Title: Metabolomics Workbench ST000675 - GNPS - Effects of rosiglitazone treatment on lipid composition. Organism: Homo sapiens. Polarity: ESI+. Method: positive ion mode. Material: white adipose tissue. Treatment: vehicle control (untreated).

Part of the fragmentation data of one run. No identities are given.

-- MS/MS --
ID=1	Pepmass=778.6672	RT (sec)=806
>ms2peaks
m=116.143 h=0.15
m=193.015 h=0.02
m=209.007 h=0.02
m=221.046 h=0.19
m=225.006 h=0.01
m=237.041 h=0.06
m=461.287 h=0.05
m=473.329 h=0.28
m=479.374 h=0.10
m=481.424 h=0.03
m=489.327 h=0.04
m=491.335 h=0.06
m=505.381 h=0.05
m=507.401 h=0.01
m=507.440 h=0.02
m=521.458 h=0.02
m=577.522 h=0.01
m=603.529 h=0.03
m=605.544 h=0.02
m=725.603 h=0.06
m=725.629 h=0.01
m=731.586 h=0.02
m=743.620 h=0.95
m=761.607 h=0.04
m=761.637 h=0.11
m=778.657 h=1.00

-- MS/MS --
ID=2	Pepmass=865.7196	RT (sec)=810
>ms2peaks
m=59.064 h=0.02
m=88.112 h=0.02
m=563.506 h=0.05
m=564.511 h=0.07
m=565.513 h=0.14
m=566.518 h=0.25
m=577.515 h=0.14
m=578.523 h=0.22
m=579.522 h=0.03
m=580.525 h=0.03
m=583.526 h=0.03
m=590.507 h=0.01
m=591.531 h=0.18
m=592.533 h=0.28
m=594.564 h=0.03
m=603.518 h=0.01
m=603.551 h=0.01
m=605.534 h=0.02
m=606.544 h=0.01
m=606.566 h=0.01
m=609.547 h=0.01
m=805.461 h=0.01
m=805.591 h=0.04
m=865.724 h=1.00

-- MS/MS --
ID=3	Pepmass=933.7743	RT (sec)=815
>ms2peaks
m=74.098 h=0.07
m=88.112 h=0.03
m=100.114 h=0.03
m=102.128 h=0.10
m=576.511 h=0.08
m=577.526 h=0.07
m=578.519 h=0.10
m=603.528 h=0.21
m=604.535 h=0.39
m=605.547 h=0.23
m=606.551 h=0.34
m=631.560 h=0.14
m=632.569 h=0.38
m=633.579 h=0.46
m=634.582 h=1.00
m=635.593 h=0.06
m=659.602 h=0.09
m=660.598 h=0.08
m=851.708 h=0.46
m=875.711 h=0.04
m=898.777 h=0.04
m=898.858 h=0.04
m=930.839 h=0.03

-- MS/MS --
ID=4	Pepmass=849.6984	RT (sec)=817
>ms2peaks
m=548.474 h=0.01
m=549.485 h=0.34
m=550.490 h=0.61
m=551.502 h=0.16
m=552.506 h=0.29
m=575.501 h=0.53
m=576.507 h=1.00
m=577.518 h=0.19
m=578.519 h=0.40
m=603.533 h=0.05
m=604.536 h=0.10
m=832.747 h=0.05
m=849.689 h=0.12

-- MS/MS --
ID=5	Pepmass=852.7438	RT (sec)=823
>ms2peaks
m=550.489 h=0.03
m=551.501 h=0.26
m=552.506 h=0.38
m=553.508 h=0.36
m=577.518 h=0.21
m=578.521 h=0.75
m=579.526 h=1.00
m=580.532 h=0.01
m=581.542 h=0.01
m=607.555 h=0.01
m=835.762 h=0.02

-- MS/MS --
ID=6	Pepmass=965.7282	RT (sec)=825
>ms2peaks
m=80.948 h=0.01
m=133.990 h=0.01
m=301.213 h=0.01
m=327.225 h=0.01
m=617.507 h=0.05
m=623.516 h=0.01
m=627.491 h=0.01
m=639.473 h=0.01
m=642.528 h=0.01
m=643.514 h=0.02
m=643.547 h=0.01
m=853.712 h=0.01
m=879.732 h=0.02
m=880.744 h=0.51
m=880.822 h=0.02
m=882.763 h=0.02
m=883.761 h=0.27
m=905.669 h=0.01
m=905.710 h=0.03
m=905.759 h=0.07
m=906.696 h=0.02
m=907.768 h=0.20
m=921.708 h=0.01
m=921.749 h=0.10
m=921.786 h=0.01
m=965.731 h=1.00

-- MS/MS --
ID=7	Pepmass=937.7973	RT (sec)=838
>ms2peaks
m=59.064 h=0.01
m=589.467 h=0.01
m=615.495 h=0.01
m=849.657 h=0.01
m=852.711 h=0.06
m=855.736 h=0.20
m=877.709 h=0.04
m=879.737 h=0.25
m=893.712 h=0.03
m=919.739 h=0.01
m=937.808 h=1.00

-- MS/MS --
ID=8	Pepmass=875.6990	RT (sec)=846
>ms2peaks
m=263.236 h=0.02
m=575.502 h=0.55
m=576.505 h=1.00
m=577.517 h=0.41
m=578.521 h=0.70
m=601.518 h=0.42
m=602.521 h=0.87
m=603.534 h=0.09
m=604.537 h=0.16
m=840.753 h=0.02
m=858.762 h=0.17
m=875.702 h=0.12

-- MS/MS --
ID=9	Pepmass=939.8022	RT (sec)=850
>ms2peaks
m=59.064 h=0.03
m=327.230 h=0.01
m=617.509 h=0.02
m=625.500 h=0.01
m=854.727 h=0.23
m=857.747 h=0.06
m=879.734 h=0.13
m=881.754 h=0.31
m=895.722 h=0.02
m=895.762 h=0.01
m=922.440 h=0.01
m=939.814 h=1.00

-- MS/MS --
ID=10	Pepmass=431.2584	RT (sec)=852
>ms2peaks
m=88.112 h=0.17
m=89.117 h=0.07
m=102.129 h=0.18
m=103.133 h=0.18
m=105.030 h=0.06
m=203.062 h=0.14
m=219.005 h=0.08
m=233.088 h=0.06
m=234.907 h=0.09
m=266.995 h=0.09
m=276.885 h=0.02
m=311.182 h=0.07
m=313.032 h=0.07
m=336.916 h=0.15
m=341.009 h=0.03
m=343.014 h=0.08
m=344.970 h=0.05
m=348.190 h=0.08
m=370.961 h=0.08
m=371.008 h=0.11
m=371.028 h=0.08
m=371.160 h=0.19
m=378.914 h=1.00
m=387.000 h=0.08
m=395.936 h=0.03
m=396.926 h=0.08
m=413.937 h=0.06

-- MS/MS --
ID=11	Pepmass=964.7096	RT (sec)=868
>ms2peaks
m=879.740 h=0.80
m=881.748 h=0.04
m=882.758 h=0.45
m=904.677 h=0.01
m=904.747 h=0.02
m=906.762 h=0.09
m=920.732 h=0.05
m=964.721 h=1.00

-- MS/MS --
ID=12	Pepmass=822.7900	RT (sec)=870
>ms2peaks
m=239.237 h=0.01
m=521.456 h=0.03
m=522.458 h=0.02
m=523.472 h=0.52
m=524.475 h=0.02
m=525.479 h=0.02
m=547.473 h=0.01
m=548.473 h=0.03
m=549.487 h=1.00
m=550.490 h=0.02
m=551.502 h=0.23
m=576.507 h=0.02
m=577.517 h=0.45
m=579.530 h=0.01
m=605.546 h=0.02
m=805.725 h=0.02

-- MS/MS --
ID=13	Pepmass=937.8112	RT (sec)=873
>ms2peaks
m=59.064 h=0.01
m=604.523 h=0.01
m=615.501 h=0.01
m=852.709 h=0.06
m=855.736 h=0.19
m=877.723 h=0.03
m=879.736 h=0.25
m=893.710 h=0.02
m=937.809 h=1.00

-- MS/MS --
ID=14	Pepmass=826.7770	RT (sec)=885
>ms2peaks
m=523.461 h=0.02
m=524.471 h=0.04
m=525.482 h=0.04
m=551.503 h=0.18
m=552.506 h=0.58
m=553.510 h=0.65
m=570.452 h=0.02
m=580.530 h=0.04
m=603.512 h=0.02
m=826.773 h=1.00

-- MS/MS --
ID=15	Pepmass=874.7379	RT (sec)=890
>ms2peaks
m=263.237 h=0.02
m=265.251 h=0.02
m=313.273 h=0.01
m=339.289 h=0.01
m=573.486 h=0.02
m=574.491 h=0.01
m=575.502 h=1.00
m=576.507 h=0.03
m=577.518 h=0.71
m=600.508 h=0.02
m=601.518 h=0.82
m=603.532 h=0.17
m=839.748 h=0.02
m=857.754 h=0.14

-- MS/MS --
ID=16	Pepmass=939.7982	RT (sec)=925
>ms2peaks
m=59.063 h=0.03
m=617.515 h=0.01
m=617.527 h=0.01
m=851.682 h=0.01
m=854.729 h=0.24
m=857.716 h=0.01
m=857.755 h=0.04
m=879.731 h=0.09
m=879.757 h=0.02
m=881.751 h=0.38
m=895.723 h=0.01
m=895.744 h=0.02
m=939.810 h=1.00

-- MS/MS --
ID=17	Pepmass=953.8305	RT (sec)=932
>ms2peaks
m=575.497 h=0.01
m=599.507 h=0.01
m=603.534 h=0.03
m=604.514 h=0.01
m=604.536 h=0.03
m=606.551 h=0.01
m=632.568 h=0.01
m=653.541 h=0.01
m=653.560 h=0.02
m=654.553 h=0.07
m=846.549 h=0.04
m=868.752 h=0.02
m=871.720 h=0.03
m=876.582 h=0.02
m=876.609 h=0.01
m=895.776 h=0.01
m=906.649 h=0.01
m=936.805 h=0.08
m=953.828 h=1.00

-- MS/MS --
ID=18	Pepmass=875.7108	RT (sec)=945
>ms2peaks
m=263.237 h=0.02
m=575.501 h=0.57
m=576.505 h=1.00
m=577.517 h=0.38
m=578.521 h=0.67
m=601.517 h=0.40
m=602.521 h=0.85
m=603.533 h=0.08
m=604.537 h=0.16
m=840.748 h=0.03
m=858.759 h=0.16
m=875.707 h=0.22

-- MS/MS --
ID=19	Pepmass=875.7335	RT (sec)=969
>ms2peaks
m=263.237 h=0.02
m=575.501 h=0.57
m=576.504 h=1.00
m=577.518 h=0.37
m=578.521 h=0.67
m=601.518 h=0.41
m=602.521 h=0.86
m=603.534 h=0.09
m=604.536 h=0.16
m=840.747 h=0.02
m=858.761 h=0.16

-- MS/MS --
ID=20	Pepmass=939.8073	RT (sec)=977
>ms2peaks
m=59.064 h=0.02
m=854.730 h=0.16
m=857.732 h=0.01
m=857.766 h=0.01
m=879.738 h=0.09
m=881.751 h=0.26
m=895.726 h=0.03
m=921.767 h=0.01
m=939.810 h=1.00

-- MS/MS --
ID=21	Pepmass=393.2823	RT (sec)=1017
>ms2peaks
m=57.074 h=0.02
m=71.089 h=0.02
m=72.093 h=0.02
m=88.116 h=0.03
m=113.134 h=0.04
m=121.031 h=0.03
m=122.032 h=0.02
m=149.023 h=1.00
m=150.025 h=1.00
m=151.028 h=0.58
m=167.035 h=0.09
m=168.037 h=0.09
m=169.038 h=0.10
m=255.905 h=0.04
m=272.952 h=0.13
m=280.161 h=0.02
m=281.168 h=0.06
m=286.897 h=0.03
m=287.896 h=0.05
m=288.971 h=0.03
m=297.918 h=0.15
m=315.016 h=0.02
m=315.926 h=0.12
m=332.951 h=0.19
m=333.025 h=0.09
m=333.058 h=0.04
m=333.080 h=0.03
m=333.133 h=0.02

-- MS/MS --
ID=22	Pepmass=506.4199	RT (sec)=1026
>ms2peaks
m=88.113 h=0.40
m=102.129 h=0.02
m=116.144 h=1.00
m=506.416 h=0.51

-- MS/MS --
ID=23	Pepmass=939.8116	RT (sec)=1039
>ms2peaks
m=59.063 h=0.03
m=301.220 h=0.01
m=473.354 h=0.01
m=577.520 h=0.01
m=851.693 h=0.01
m=854.723 h=0.17
m=857.729 h=0.01
m=857.759 h=0.01
m=879.697 h=0.01
m=879.741 h=0.07
m=881.758 h=0.25
m=895.737 h=0.01
m=921.761 h=0.01
m=939.812 h=1.00

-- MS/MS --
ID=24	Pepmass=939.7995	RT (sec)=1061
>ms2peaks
m=59.064 h=0.03
m=617.508 h=0.01
m=854.726 h=0.12
m=857.735 h=0.02
m=879.731 h=0.05
m=881.753 h=0.19
m=895.743 h=0.01
m=921.720 h=0.02
m=939.809 h=1.00

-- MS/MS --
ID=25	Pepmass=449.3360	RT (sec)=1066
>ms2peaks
m=59.063 h=0.44
m=128.951 h=0.02
m=241.061 h=0.02
m=264.134 h=0.03
m=278.967 h=0.04
m=284.958 h=0.02
m=285.000 h=0.02
m=285.041 h=0.04
m=301.001 h=0.03
m=319.003 h=0.03
m=342.993 h=0.02
m=343.010 h=0.02
m=344.981 h=0.02
m=345.019 h=0.02
m=361.033 h=0.04
m=387.015 h=0.02
m=387.080 h=0.04
m=388.981 h=0.02
m=388.992 h=0.05
m=389.043 h=0.04
m=389.180 h=0.03
m=405.020 h=0.02
m=405.059 h=0.02
m=405.079 h=0.03
m=414.949 h=0.02
m=431.023 h=0.02
m=431.962 h=0.02
m=449.335 h=1.00

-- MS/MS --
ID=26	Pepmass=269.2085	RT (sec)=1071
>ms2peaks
m=59.056 h=0.05
m=97.096 h=0.09
m=104.992 h=0.18
m=107.085 h=0.07
m=119.079 h=0.10
m=126.093 h=0.05
m=126.109 h=0.17
m=143.154 h=0.31
m=149.099 h=0.05
m=155.140 h=0.08
m=164.912 h=0.06
m=164.921 h=0.26
m=165.060 h=0.06
m=167.086 h=0.06
m=168.103 h=0.09
m=168.158 h=0.19
m=209.074 h=0.13
m=210.165 h=0.06
m=223.200 h=0.07
m=227.149 h=0.03
m=227.178 h=0.30
m=233.155 h=0.10
m=251.163 h=0.14
m=251.202 h=0.28
m=251.235 h=0.07
m=251.969 h=0.22
m=252.154 h=0.21
m=269.211 h=1.00

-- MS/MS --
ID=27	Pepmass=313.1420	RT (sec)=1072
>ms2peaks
m=91.055 h=0.75
m=121.029 h=0.02
m=149.022 h=1.00
m=164.913 h=0.02
m=164.923 h=0.06
m=184.106 h=0.01
m=193.048 h=0.04
m=205.083 h=0.24
m=294.964 h=0.05
m=296.211 h=0.03
m=313.146 h=0.52

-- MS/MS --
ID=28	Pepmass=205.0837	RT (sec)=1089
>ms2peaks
m=81.071 h=0.10
m=84.995 h=0.05
m=85.947 h=0.11
m=95.080 h=0.11
m=103.008 h=0.61
m=124.082 h=0.32
m=127.952 h=0.19
m=145.007 h=0.14
m=145.054 h=1.00
m=163.971 h=0.29
m=169.965 h=0.13
m=188.087 h=0.08
m=188.107 h=0.24

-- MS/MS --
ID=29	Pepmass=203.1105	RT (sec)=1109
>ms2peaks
m=82.999 h=0.61
m=101.010 h=1.00
m=101.966 h=0.14
m=102.093 h=0.07
m=102.968 h=0.03
m=126.022 h=0.15
m=128.944 h=0.08
m=128.956 h=0.11
m=143.019 h=0.62
m=143.056 h=0.58
m=158.082 h=0.17
m=161.063 h=0.17
m=161.962 h=0.13
m=185.077 h=0.41
m=203.109 h=0.53

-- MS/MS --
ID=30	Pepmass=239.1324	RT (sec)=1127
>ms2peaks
m=59.049 h=0.03
m=59.055 h=0.06
m=77.042 h=0.10
m=84.086 h=0.04
m=98.976 h=0.10
m=100.976 h=0.08
m=105.033 h=0.57
m=110.028 h=0.05
m=112.922 h=0.04
m=127.050 h=0.23
m=128.036 h=0.09
m=152.071 h=0.06
m=152.913 h=0.20
m=154.084 h=0.06
m=155.043 h=0.16
m=157.016 h=0.04
m=163.074 h=1.00
m=169.097 h=0.08
m=170.079 h=0.14
m=180.977 h=0.10
m=194.924 h=0.07
m=197.091 h=0.37
m=197.138 h=0.02
m=212.936 h=0.03
m=221.045 h=0.05
